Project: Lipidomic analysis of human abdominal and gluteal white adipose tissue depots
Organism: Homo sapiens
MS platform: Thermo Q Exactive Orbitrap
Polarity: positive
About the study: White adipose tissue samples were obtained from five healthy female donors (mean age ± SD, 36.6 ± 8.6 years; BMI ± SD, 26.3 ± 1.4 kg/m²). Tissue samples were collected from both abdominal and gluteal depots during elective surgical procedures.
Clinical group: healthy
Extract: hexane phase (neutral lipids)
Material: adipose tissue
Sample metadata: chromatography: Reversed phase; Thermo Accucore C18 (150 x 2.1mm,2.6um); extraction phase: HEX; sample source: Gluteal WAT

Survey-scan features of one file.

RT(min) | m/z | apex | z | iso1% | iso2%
12.28 | 359.206 | 8.1e4 | - | - | -
12.32 | 659.506 | 5.8e5 | - | - | -
12.32 | 683.485 | 3.5e5 | - | - | -
12.32 | 606.480 | 2.6e5 | - | - | -
12.32 | 574.542 | 1.8e5 | - | - | -
12.32 | 621.451 | 1.7e5 | - | - | -
12.32 | 593.515 | 1.7e5 | - | - | -
12.32 | 314.278 | 1.5e5 | - | - | -
12.32 | 255.160 | 1.0e5 | - | - | -
12.32 | 408.231 | 9.1e4 | - | - | -
12.32 | 267.232 | 8.8e4 | - | - | -
12.32 | 364.343 | 8.8e4 | - | - | -
12.32 | 558.403 | 8.3e4 | - | - | -
12.32 | 651.337 | 8.3e4 | - | - | -
12.32 | 341.233 | 7.9e4 | - | - | -
12.32 | 429.261 | 7.6e4 | - | - | -
12.37 | 671.487 | 3.4e5 | - | - | -
12.37 | 666.533 | 2.6e5 | - | - | -
12.37 | 256.264 | 1.0e5 | - | - | -
12.37 | 414.184 | 8.7e4 | - | - | -
12.37 | 425.366 | 6.9e4 | - | - | -
12.41 | 550.557 | 6.8e5 | - | - | -
12.41 | 934.809 | 3.5e5 | 1 | 67 | -
12.41 | 939.764 | 2.8e5 | 1 | 68 | -
12.41 | 279.181 | 8.2e4 | - | - | -
12.46 | 577.483 | 1.6e5 | - | - | -
12.46 | 920.757 | 1.2e5 | - | - | -
12.46 | 362.291 | 7.0e4 | - | - | -
12.50 | 545.510 | 4.4e5 | - | - | -
12.50 | 662.574 | 2.5e5 | - | - | -
12.50 | 908.793 | 1.8e5 | - | - | -
12.50 | 667.531 | 1.7e5 | - | - | -
12.50 | 703.547 | 1.1e5 | - | - | -
12.50 | 699.598 | 8.1e4 | - | - | -
12.50 | 257.137 | 7.9e4 | - | - | -
12.55 | 654.568 | 8.3e5 | 1 | 43 | -
12.55 | 647.466 | 6.7e5 | 1 | 40 | -
12.55 | 393.299 | 5.2e5 | - | - | -
12.55 | 317.116 | 8.9e4 | - | - | -
12.55 | 776.642 | 7.3e4 | - | - | -
12.59 | 476.309 | 7.6e4 | - | - | -
12.59 | 344.244 | 7.1e4 | - | - | -
12.63 | 600.522 | 1.1e6 | - | - | -
12.63 | 605.477 | 6.4e5 | - | - | -
12.63 | 442.126 | 8.5e4 | - | - | -
12.63 | 479.263 | 6.9e4 | - | - | -
12.68 | 529.463 | 5.2e5 | - | - | -
12.68 | 624.558 | 4.6e5 | 1 | 44 | -
12.68 | 597.487 | 4.6e5 | - | - | -
12.68 | 629.514 | 3.6e5 | - | - | -
12.68 | 358.202 | 2.6e5 | - | - | -
12.68 | 605.586 | 2.5e5 | - | - | -
12.68 | 454.867 | 8.1e4 | - | - | -
12.68 | 469.394 | 7.4e4 | - | - | -
12.68 | 396.908 | 7.4e4 | - | - | -
12.72 | 683.524 | 1.3e6 | 1 | 45 | 11
12.72 | 922.293 | 6.3e5 | 1 | 83 | 68
12.72 | 738.626 | 5.8e5 | 1 | 59 | -
12.72 | 769.597 | 4.8e5 | 1 | 55 | -
12.72 | 699.498 | 3.9e5 | 1 | 39 | -
12.72 | 568.429 | 3.7e5 | - | - | -
12.72 | 765.645 | 3.3e5 | - | - | -
12.72 | 706.598 | 3.1e5 | 1 | 49 | -
12.72 | 785.570 | 1.2e5 | - | - | -
12.77 | 673.482 | 7.2e5 | 1 | 44 | -
12.77 | 680.583 | 6.6e5 | 1 | 43 | -
12.77 | 603.498 | 5.9e5 | 1 | 33 | -
12.77 | 743.581 | 4.4e5 | 1 | 45 | -
12.77 | 598.542 | 3.8e5 | 1 | 45 | -
12.77 | 867.784 | 8.7e4 | - | - | -
12.77 | 860.597 | 7.9e4 | - | - | -
12.77 | 385.155 | 7.6e4 | - | - | -
12.81 | 644.563 | 5.2e5 | 1 | 43 | -
12.81 | 649.518 | 3.5e5 | 1 | 39 | -
12.81 | 712.609 | 2.5e5 | 1 | 48 | -
12.81 | 717.566 | 1.8e5 | - | - | -
12.81 | 797.743 | 8.4e4 | - | - | -
12.81 | 426.843 | 8.1e4 | - | - | -
12.86 | 795.613 | 3.5e5 | 1 | 51 | -
12.86 | 577.482 | 2.4e5 | - | - | -
12.90 | 790.657 | 5.2e5 | 1 | 54 | -
12.90 | 726.517 | 8.7e4 | - | - | -
12.90 | 377.327 | 8.7e4 | - | - | -
12.90 | 863.791 | 8.2e4 | - | - | -
12.90 | 446.889 | 8.0e4 | - | - | -
12.95 | 419.353 | 1.7e6 | 1 | 26 | -
12.95 | 704.584 | 1.5e6 | 1 | 41 | -
12.95 | 531.479 | 1.4e6 | 1 | 38 | -
12.95 | 709.541 | 6.9e5 | 1 | 50 | -
12.95 | 562.521 | 6.9e5 | 1 | 36 | -
12.95 | 764.642 | 6.0e5 | - | - | -
12.95 | 614.536 | 3.9e5 | 1 | 42 | -
12.95 | 714.589 | 3.3e5 | - | - | -
12.95 | 619.492 | 2.2e5 | - | - | -
12.95 | 436.872 | 1.3e5 | - | - | -
12.95 | 433.333 | 1.1e5 | - | - | -
12.95 | 507.139 | 1.0e5 | - | - | -
12.95 | 459.303 | 9.5e4 | - | - | -
12.95 | 411.173 | 9.0e4 | - | - | -
12.95 | 261.112 | 8.8e4 | - | - | -
